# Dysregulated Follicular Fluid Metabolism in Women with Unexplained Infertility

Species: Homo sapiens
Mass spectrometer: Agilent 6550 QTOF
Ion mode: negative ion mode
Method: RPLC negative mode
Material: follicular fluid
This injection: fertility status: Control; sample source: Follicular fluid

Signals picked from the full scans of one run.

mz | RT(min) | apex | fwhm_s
509.0122 | 5.67 | 4.2e2 | 23
527.2045 | 5.67 | 3.7e2 | 15
336.9835 | 5.70 | 1.3e3 | 23
344.9907 | 5.70 | 1.1e3 | 8
326.9810 | 5.70 | 1.0e3 | 27
345.1625 | 5.70 | 8.8e2 | 21
256.9960 | 5.70 | 7.1e2 | 17
384.1519 | 5.70 | 7.0e2 | 7
363.1733 | 5.70 | 6.7e2 | 29
202.7987 | 5.70 | 5.5e2 | 18
198.9966 | 5.70 | 5.2e2 | 11
286.9837 | 5.74 | 1.7e3 | 31
310.9887 | 5.74 | 1.2e3 | 13
340.9863 | 5.74 | 1.2e3 | 15
432.9971 | 5.74 | 1.1e3 | 49
362.9797 | 5.74 | 1.1e3 | 13
392.9843 | 5.74 | 9.9e2 | 14
384.2442 | 5.74 | 9.8e2 | 12
246.9926 | 5.74 | 9.5e2 | 15
428.9874 | 5.74 | 7.3e2 | 14
160.9123 | 5.74 | 6.1e2 | 15
235.8524 | 5.74 | 6.0e2 | 62
206.9840 | 5.74 | 5.8e2 | 14
340.1454 | 5.74 | 5.8e2 | 15
184.9462 | 5.74 | 5.6e2 | 48
415.0502 | 5.74 | 4.4e2 | 15
205.8329 | 5.75 | 2.1e3 | 171
583.3464 | 5.75 | 9.3e2 | 11
166.9181 | 5.75 | 9.1e2 | 43
420.9849 | 5.75 | 8.7e2 | 13
176.8320 | 5.75 | 7.6e2 | 13
451.0237 | 5.75 | 6.3e2 | 11
172.9210 | 5.75 | 6.0e2 | 12
264.7750 | 5.75 | 4.7e2 | 16
266.8468 | 5.75 | 4.6e2 | 20
621.3219 | 5.75 | 4.6e2 | 8
377.1537 | 5.75 | 3.9e2 | 10
244.9807 | 5.77 | 1.2e3 | 14
619.3254 | 5.77 | 1.0e3 | 17
374.9868 | 5.77 | 1.0e3 | 16
